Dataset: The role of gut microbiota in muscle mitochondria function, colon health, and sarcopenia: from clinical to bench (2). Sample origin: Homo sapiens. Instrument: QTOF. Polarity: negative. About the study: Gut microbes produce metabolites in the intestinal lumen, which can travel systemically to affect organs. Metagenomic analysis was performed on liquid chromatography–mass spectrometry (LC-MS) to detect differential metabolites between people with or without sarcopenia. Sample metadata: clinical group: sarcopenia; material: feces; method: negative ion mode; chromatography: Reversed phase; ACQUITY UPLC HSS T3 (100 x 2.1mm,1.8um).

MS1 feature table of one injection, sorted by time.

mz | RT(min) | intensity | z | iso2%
262.092 | 0.83 | 7.1e2 | - | -
94.030 | 0.83 | 6.8e2 | - | -
258.108 | 0.83 | 6.8e2 | - | -
185.093 | 0.83 | 6.5e2 | - | -
209.066 | 0.83 | 6.2e2 | - | -
383.118 | 0.83 | 5.9e2 | - | -
201.088 | 0.83 | 5.3e2 | - | -
234.019 | 0.83 | 5.3e2 | - | -
318.128 | 0.83 | 5.0e2 | - | -
215.103 | 0.83 | 4.9e2 | - | -
108.046 | 0.83 | 4.8e2 | - | -
275.124 | 0.83 | 4.0e2 | - | -
311.097 | 0.83 | 3.8e2 | - | -
265.092 | 0.83 | 3.7e2 | - | -
84.046 | 0.83 | 2.9e2 | - | -
258.056 | 0.84 | 1.1e3 | - | -
290.088 | 0.84 | 1.1e3 | - | -
93.046 | 0.84 | 1.1e3 | - | -
214.081 | 0.84 | 1.1e3 | - | -
158.046 | 0.84 | 1.0e3 | - | -
216.088 | 0.84 | 1.0e3 | - | -
377.085 | 0.84 | 9.7e2 | - | -
335.061 | 0.84 | 9.5e2 | - | -
155.003 | 0.84 | 9.4e2 | - | -
249.061 | 0.84 | 9.0e2 | - | -
137.036 | 0.84 | 8.8e2 | - | -
231.099 | 0.84 | 8.5e2 | - | -
187.070 | 0.84 | 8.5e2 | - | -
546.202 | 0.84 | 8.2e2 | - | -
245.113 | 0.84 | 8.0e2 | - | -
105.020 | 0.84 | 8.0e2 | - | -
361.073 | 0.84 | 7.1e2 | - | -
260.078 | 0.84 | 6.9e2 | - | -
303.119 | 0.84 | 6.4e2 | - | -
205.072 | 0.84 | 6.2e2 | - | -
186.077 | 0.84 | 6.2e2 | - | -
230.067 | 0.84 | 6.0e2 | - | -
295.102 | 0.84 | 5.9e2 | - | -
287.054 | 0.84 | 5.8e2 | - | -
190.071 | 0.84 | 5.6e2 | - | -
485.149 | 0.84 | 5.6e2 | - | -
232.083 | 0.84 | 5.2e2 | - | -
204.087 | 0.84 | 4.9e2 | - | -
305.135 | 0.84 | 4.9e2 | - | -
125.025 | 0.84 | 4.9e2 | - | -
259.021 | 0.84 | 4.6e2 | - | -
322.113 | 0.84 | 4.6e2 | - | -
247.045 | 0.84 | 4.1e2 | - | -
353.108 | 0.84 | 3.4e2 | - | -
173.047 | 0.85 | 1.2e3 | - | -
207.051 | 0.85 | 1.1e3 | - | -
217.035 | 0.85 | 1.1e3 | - | -
160.062 | 0.85 | 1.0e3 | - | -
399.149 | 0.85 | 1.0e3 | - | -
317.098 | 0.85 | 1.0e3 | - | -
217.073 | 0.85 | 9.9e2 | - | -
219.051 | 0.85 | 9.8e2 | - | -
263.076 | 0.85 | 9.1e2 | - | -
275.083 | 0.85 | 8.9e2 | - | -
215.032 | 0.85 | 8.6e2 | - | -
117.020 | 0.85 | 8.6e2 | - | -
159.030 | 0.85 | 7.9e2 | - | -
341.065 | 0.85 | 7.7e2 | - | -
176.057 | 0.85 | 7.6e2 | - | -
99.009 | 0.85 | 7.2e2 | - | -
497.125 | 0.85 | 7.0e2 | - | -
245.072 | 0.85 | 6.9e2 | - | -
231.051 | 0.85 | 6.8e2 | - | -
293.087 | 0.85 | 6.8e2 | - | -
350.109 | 0.85 | 6.3e2 | - | -
361.114 | 0.85 | 6.0e2 | - | -
115.040 | 0.85 | 5.9e2 | - | -
289.140 | 0.85 | 5.8e2 | - | -
279.107 | 0.85 | 5.7e2 | - | -
228.097 | 0.85 | 5.4e2 | - | -
261.062 | 0.85 | 5.4e2 | - | -
127.040 | 0.85 | 5.3e2 | - | -
259.083 | 0.85 | 5.2e2 | - | -
166.018 | 0.85 | 5.1e2 | - | -
205.035 | 0.85 | 4.9e2 | - | -
430.156 | 0.85 | 4.6e2 | - | -
291.071 | 0.85 | 4.5e2 | - | -
227.063 | 0.85 | 4.3e2 | - | -
244.045 | 0.85 | 4.3e2 | - | -
247.083 | 0.85 | 4.3e2 | - | -
242.069 | 0.85 | 4.3e2 | - | -
283.077 | 0.85 | 4.0e2 | - | -
306.086 | 0.85 | 3.9e2 | - | -
302.134 | 0.85 | 3.9e2 | - | -
319.064 | 0.85 | 3.7e2 | - | -
125.061 | 0.85 | 3.7e2 | - | -
467.139 | 0.85 | 3.7e2 | - | -
99.045 | 0.85 | 3.6e2 | - | -
286.098 | 0.85 | 3.3e2 | - | -
257.066 | 0.86 | 1.1e3 | - | -
235.081 | 0.86 | 9.6e2 | - | -
80.965 | 0.86 | 9.2e2 | - | -
94.981 | 0.86 | 8.7e2 | - | -
366.113 | 0.86 | 7.8e2 | - | -
347.109 | 0.86 | 7.8e2 | - | -
271.082 | 0.86 | 7.5e2 | - | -
186.040 | 0.86 | 6.9e2 | - | -
139.007 | 0.86 | 6.7e2 | - | -
307.103 | 0.86 | 5.5e2 | - | -
277.091 | 0.86 | 5.4e2 | - | -
241.072 | 0.86 | 5.3e2 | - | -
321.082 | 0.86 | 5.1e2 | - | -
248.077 | 0.86 | 5.1e2 | - | -
513.143 | 0.86 | 4.9e2 | - | -
271.058 | 0.86 | 4.8e2 | - | -
98.025 | 0.86 | 4.4e2 | - | -
229.075 | 0.86 | 4.2e2 | - | -
199.062 | 0.86 | 1.1e3 | - | -
170.046 | 0.86 | 8.4e2 | - | -
100.077 | 0.86 | 6.3e2 | - | -
279.038 | 0.86 | 5.8e2 | - | -
404.105 | 0.86 | 3.6e2 | - | -
180.067 | 0.87 | 7.7e2 | - | -
234.098 | 0.87 | 5.9e2 | - | -
157.035 | 0.88 | 5.1e2 | - | -
346.011 | 0.89 | 1.1e3 | - | -
204.000 | 0.89 | 1.1e3 | - | -
359.014 | 0.89 | 9.9e2 | - | -
176.981 | 0.89 | 9.6e2 | - | -
291.988 | 0.89 | 9.0e2 | - | -
173.013 | 0.89 | 6.7e2 | - | -
130.943 | 0.89 | 6.4e2 | - | -
178.978 | 0.89 | 5.9e2 | - | -
219.977 | 0.90 | 1.1e3 | - | -
221.025 | 0.90 | 4.4e2 | - | -
178.951 | 0.91 | 8.1e2 | - | -
192.958 | 0.91 | 7.9e2 | - | -
119.947 | 0.91 | 4.6e2 | - | -
162.940 | 0.91 | 4.2e2 | - | -
108.020 | 0.91 | 4.1e2 | - | -
194.928 | 0.91 | 9.1e2 | - | -
169.018 | 0.91 | 4.4e2 | - | -
103.977 | 0.91 | 3.6e2 | - | -
955.968 | 0.91 | 3.3e2 | - | -
267.074 | 0.92 | 3.5e2 | - | -
142.051 | 0.96 | 2.7e2 | - | -
164.837 | 0.96 | 3.7e2 | - | -
189.041 | 0.96 | 3.2e2 | - | -
216.911 | 0.96 | 3.0e2 | - | -
269.915 | 0.97 | 3.9e2 | - | -
115.040 | 0.97 | 2.9e2 | - | -
199.063 | 0.98 | 3.8e2 | - | -
117.020 | 0.99 | 4.3e2 | - | -
225.932 | 1.00 | 4.1e2 | - | -
186.077 | 1.00 | 3.6e2 | - | -
393.892 | 1.00 | 3.3e2 | - | -
245.113 | 1.01 | 3.4e2 | - | -
184.064 | 1.01 | 1.1e3 | - | -
232.975 | 1.02 | 3.8e2 | - | -
165.913 | 1.04 | 5.4e2 | - | -
137.036 | 1.08 | 9.9e2 | - | -
192.958 | 1.08 | 2.8e2 | - | -
257.819 | 1.09 | 1.1e3 | - | -
177.845 | 1.09 | 5.4e2 | - | -
259.816 | 1.09 | 3.8e2 | - | -
339.096 | 1.09 | 2.9e2 | - | -
201.802 | 1.10 | 9.9e2 | - | -
127.871 | 1.10 | 8.0e2 | - | -
179.842 | 1.10 | 7.1e2 | - | -
176.837 | 1.11 | 7.8e2 | - | -
187.109 | 1.11 | 7.7e2 | - | -
173.093 | 1.11 | 5.8e2 | - | -
244.129 | 1.11 | 4.7e2 | - | -
378.917 | 1.11 | 3.7e2 | - | -
393.892 | 1.11 | 3.4e2 | - | -
386.093 | 1.11 | 9.9e2 | - | -
97.960 | 1.11 | 6.0e2 | - | -
399.150 | 1.11 | 4.1e2 | - | -
172.008 | 1.11 | 3.0e2 | - | -
514.893 | 1.11 | 2.5e2 | - | -
82.954 | 1.12 | 1.1e3 | - | -
228.098 | 1.12 | 1.0e3 | - | -
187.070 | 1.12 | 8.6e2 | - | -
311.134 | 1.12 | 8.4e2 | - | -
323.099 | 1.12 | 8.0e2 | - | -
191.056 | 1.12 | 7.7e2 | - | -
134.047 | 1.12 | 7.5e2 | - | -
347.109 | 1.12 | 7.2e2 | - | -
217.119 | 1.12 | 6.3e2 | - | -
233.066 | 1.12 | 5.8e2 | - | -
256.092 | 1.12 | 5.7e2 | - | -
415.171 | 1.12 | 5.6e2 | - | -
214.072 | 1.12 | 5.4e2 | - | -
167.022 | 1.12 | 5.0e2 | - | -
341.065 | 1.12 | 5.0e2 | - | -
305.087 | 1.12 | 4.9e2 | - | -
85.030 | 1.12 | 4.8e2 | - | -
199.061 | 1.12 | 4.4e2 | - | -
81.954 | 1.12 | 4.3e2 | - | -
273.071 | 1.12 | 3.8e2 | - | -
129.020 | 1.12 | 3.8e2 | - | -
88.988 | 1.12 | 3.8e2 | - | -
277.092 | 1.12 | 3.4e2 | - | -
100.077 | 1.13 | 9.5e2 | - | -
170.046 | 1.13 | 7.7e2 | - | -
234.097 | 1.13 | 5.9e2 | - | -
186.041 | 1.13 | 4.9e2 | - | -
203.056 | 1.13 | 4.7e2 | - | -
275.079 | 1.13 | 3.9e2 | - | -
245.070 | 1.13 | 3.9e2 | - | -
229.072 | 1.13 | 3.5e2 | - | -
205.071 | 1.13 | 3.4e2 | - | -
263.077 | 1.13 | 3.2e2 | - | -
161.045 | 1.14 | 8.6e2 | - | -
287.077 | 1.14 | 6.1e2 | - | -
142.052 | 1.14 | 4.9e2 | - | -
187.026 | 1.14 | 4.6e2 | - | -
173.046 | 1.14 | 4.4e2 | - | -
272.080 | 1.14 | 4.3e2 | - | -
341.031 | 1.14 | 3.6e2 | - | -
260.023 | 1.14 | 3.2e2 | - | -
200.056 | 1.15 | 8.6e2 | - | -
281.036 | 1.15 | 6.9e2 | - | -
160.044 | 1.15 | 5.6e2 | - | -
169.017 | 1.15 | 3.2e2 | - | -
80.965 | 1.15 | 2.9e2 | - | -
235.080 | 1.16 | 4.8e2 | - | -
317.098 | 1.16 | 4.1e2 | - | -
194.013 | 1.16 | 5.9e2 | - | -
384.934 | 1.16 | 5.2e2 | - | -
119.026 | 1.16 | 3.4e2 | - | -
245.114 | 1.17 | 1.1e3 | - | -
173.082 | 1.17 | 5.5e2 | - | -
259.129 | 1.17 | 3.7e2 | - | -
272.078 | 1.19 | 5.1e2 | - | -
281.248 | 1.19 | 3.2e2 | - | -
165.912 | 1.19 | 3.1e2 | - | -
186.077 | 1.20 | 5.0e2 | - | -
69.035 | 1.20 | 3.3e2 | - | -
184.062 | 1.20 | 8.5e2 | - | -
263.913 | 1.20 | 5.4e2 | - | -
299.890 | 1.20 | 5.0e2 | - | -
294.974 | 1.20 | 4.3e2 | - | -
288.072 | 1.20 | 2.9e2 | - | -
159.066 | 1.22 | 6.0e2 | - | -
206.021 | 1.23 | 6.5e2 | - | -
116.018 | 1.23 | 3.7e2 | - | -
240.994 | 1.24 | 9.0e2 | - | -
296.007 | 1.24 | 6.3e2 | - | -
265.078 | 1.24 | 6.3e2 | - | -
221.987 | 1.24 | 5.0e2 | - | -
175.971 | 1.24 | 3.9e2 | - | -
210.940 | 1.24 | 3.7e2 | - | -
272.929 | 1.24 | 3.6e2 | - | -
251.987 | 1.24 | 3.6e2 | - | -
364.124 | 1.24 | 3.1e2 | - | -
285.879 | 1.25 | 1.1e3 | - | -
238.073 | 1.25 | 5.2e2 | - | -
271.924 | 1.25 | 5.2e2 | - | -
249.903 | 1.25 | 4.5e2 | - | -
147.976 | 1.25 | 3.8e2 | - | -
261.053 | 1.25 | 3.5e2 | - | -
194.082 | 1.25 | 2.5e2 | - | -
243.881 | 1.25 | 9.0e2 | - | -
120.038 | 1.25 | 6.4e2 | - | -
119.033 | 1.25 | 4.5e2 | - | -
216.909 | 1.25 | 3.0e2 | - | -
277.860 | 1.26 | 1.1e3 | - | -
279.857 | 1.26 | 1.0e3 | - | -
94.031 | 1.26 | 8.1e2 | - | -
219.012 | 1.26 | 4.7e2 | - | -
127.871 | 1.28 | 1.1e3 | - | -
254.070 | 1.29 | 8.9e2 | - | -
303.049 | 1.29 | 4.9e2 | - | -
285.108 | 1.29 | 4.8e2 | - | -
330.068 | 1.29 | 4.1e2 | - | -
281.247 | 1.29 | 2.9e2 | - | -
172.061 | 1.29 | 2.4e2 | - | -
514.892 | 1.29 | 2.4e2 | - | -
227.067 | 1.30 | 7.2e2 | - | -
214.018 | 1.30 | 4.7e2 | - | -
157.863 | 1.30 | 3.0e2 | - | -
59.015 | 1.30 | 4.7e2 | - | -
217.071 | 1.30 | 4.5e2 | - | -
187.860 | 1.30 | 4.1e2 | - | -
331.951 | 1.30 | 2.7e2 | - | -
227.904 | 1.31 | 5.3e2 | - | -
283.068 | 1.32 | 7.0e2 | - | -
282.084 | 1.32 | 6.6e2 | - | -
147.067 | 1.33 | 4.8e2 | - | -
305.086 | 1.33 | 4.3e2 | - | -
162.893 | 1.33 | 3.0e2 | - | -
201.124 | 1.35 | 2.5e2 | - | -
145.051 | 1.35 | 3.4e2 | - | -
205.072 | 1.35 | 2.6e2 | - | -
176.837 | 1.36 | 1.1e3 | - | -
185.875 | 1.36 | 3.6e2 | - | -
216.909 | 1.38 | 2.9e2 | - | -
158.847 | 1.40 | 4.3e2 | - | -
198.077 | 1.40 | 3.8e2 | - | -
167.908 | 1.40 | 3.0e2 | - | -
214.879 | 1.40 | 2.4e2 | - | -
103.040 | 1.40 | 5.9e2 | - | -
185.056 | 1.40 | 3.6e2 | - | -
247.840 | 1.40 | 2.6e2 | - | -
210.900 | 1.41 | 4.5e2 | - | -
194.928 | 1.42 | 1.1e3 | - | -
179.841 | 1.42 | 8.1e2 | - | -
81.954 | 1.42 | 2.3e2 | - | -
125.036 | 1.44 | 1.0e3 | - | -
115.040 | 1.44 | 6.0e2 | - | -
186.856 | 1.44 | 4.0e2 | - | -
114.056 | 1.44 | 3.2e2 | - | -
186.884 | 1.44 | 2.8e2 | - | -
167.882 | 1.45 | 3.7e2 | - | -
151.887 | 1.45 | 3.6e2 | - | -
245.896 | 1.45 | 4.6e2 | - | -
180.831 | 1.45 | 3.2e2 | - | -
1036.991 | 1.45 | 2.5e2 | - | -
215.140 | 1.46 | 3.8e2 | - | -
203.886 | 1.47 | 4.2e2 | - | -
121.923 | 1.47 | 3.0e2 | - | -
216.909 | 1.48 | 3.6e2 | - | -
167.909 | 1.48 | 2.8e2 | - | -
130.088 | 1.48 | 2.5e2 | - | -
201.889 | 1.49 | 6.6e2 | - | -
130.944 | 1.49 | 4.5e2 | - | -
266.088 | 1.49 | 3.5e2 | - | -
468.149 | 1.49 | 3.1e2 | - | -
194.049 | 1.50 | 6.7e2 | - | -
189.858 | 1.50 | 3.1e2 | - | -
119.947 | 1.50 | 3.0e2 | - | -
145.862 | 1.50 | 4.0e2 | - | -
287.077 | 1.50 | 3.2e2 | - | -
211.072 | 1.51 | 6.5e2 | - | -
717.210 | 1.51 | 3.2e2 | - | -
89.025 | 1.51 | 2.7e2 | - | -
619.244 | 1.52 | 4.4e2 | - | -
195.933 | 1.52 | 3.9e2 | - | -
655.220 | 1.52 | 3.8e2 | - | -
393.892 | 1.52 | 3.6e2 | - | -
175.061 | 1.53 | 9.8e2 | - | -
202.860 | 1.53 | 5.7e2 | - | -
219.881 | 1.53 | 3.9e2 | - | -
200.863 | 1.54 | 9.5e2 | - | -
275.907 | 1.54 | 7.6e2 | - | -
255.858 | 1.54 | 6.4e2 | - | -
216.886 | 1.54 | 3.6e2 | - | -
263.976 | 1.55 | 5.0e2 | - | -
331.960 | 1.55 | 4.4e2 | - | -
307.916 | 1.55 | 3.8e2 | - | -
181.839 | 1.55 | 3.3e2 | - | -
189.040 | 1.55 | 1.1e3 | - | -
151.026 | 1.55 | 5.9e2 | - | -
247.954 | 1.55 | 5.3e2 | - | -
241.928 | 1.55 | 4.6e2 | - | -
182.897 | 1.55 | 4.5e2 | - | -
182.046 | 1.55 | 3.8e2 | - | -
145.051 | 1.55 | 3.2e2 | - | -
277.905 | 1.56 | 5.7e2 | - | -
198.077 | 1.58 | 5.2e2 | - | -
257.077 | 1.58 | 4.0e2 | - | -
197.903 | 1.58 | 3.9e2 | - | -
254.948 | 1.58 | 2.8e2 | - | -
181.037 | 1.59 | 7.5e2 | - | -
243.897 | 1.59 | 7.2e2 | - | -
156.067 | 1.59 | 4.2e2 | - | -
197.031 | 1.59 | 3.7e2 | - | -
198.907 | 1.60 | 3.5e2 | - | -
222.952 | 1.61 | 4.8e2 | - | -
214.880 | 1.61 | 2.8e2 | - | -
245.895 | 1.62 | 4.2e2 | - | -
185.875 | 1.63 | 3.2e2 | - | -
379.159 | 1.64 | 5.0e2 | - | -
254.067 | 1.64 | 4.2e2 | - | -
555.159 | 1.65 | 8.0e2 | - | -
177.845 | 1.65 | 7.2e2 | - | -
223.848 | 1.65 | 7.0e2 | - | -
170.884 | 1.65 | 5.7e2 | - | -
186.882 | 1.65 | 3.6e2 | - | -
165.913 | 1.65 | 7.7e2 | - | -
184.885 | 1.65 | 4.4e2 | - | -
299.124 | 1.65 | 3.4e2 | - | -
146.938 | 1.65 | 3.1e2 | - | -
59.015 | 1.65 | 3.0e2 | - | -
149.917 | 1.65 | 2.8e2 | - | -
517.213 | 1.66 | 1.2e3 | - | -
225.929 | 1.66 | 9.8e2 | - | -
209.949 | 1.66 | 4.8e2 | - | -
121.923 | 1.66 | 3.0e2 | - | -
457.192 | 1.67 | 3.4e2 | - | -
167.909 | 1.68 | 4.1e2 | - | -
494.172 | 1.68 | 2.3e2 | - | -
281.248 | 1.69 | 3.9e2 | - | -
302.065 | 1.70 | 7.4e2 | - | -
201.124 | 1.70 | 3.5e2 | - | -
250.984 | 1.71 | 1.1e3 | - | -
134.047 | 1.71 | 1.1e3 | - | -
266.950 | 1.71 | 6.5e2 | - | -
224.827 | 1.71 | 6.3e2 | - | -
220.931 | 1.71 | 5.8e2 | - | -
139.889 | 1.71 | 5.4e2 | - | -
326.110 | 1.71 | 4.2e2 | - | -
175.061 | 1.71 | 3.9e2 | - | -
193.816 | 1.71 | 3.5e2 | - | -
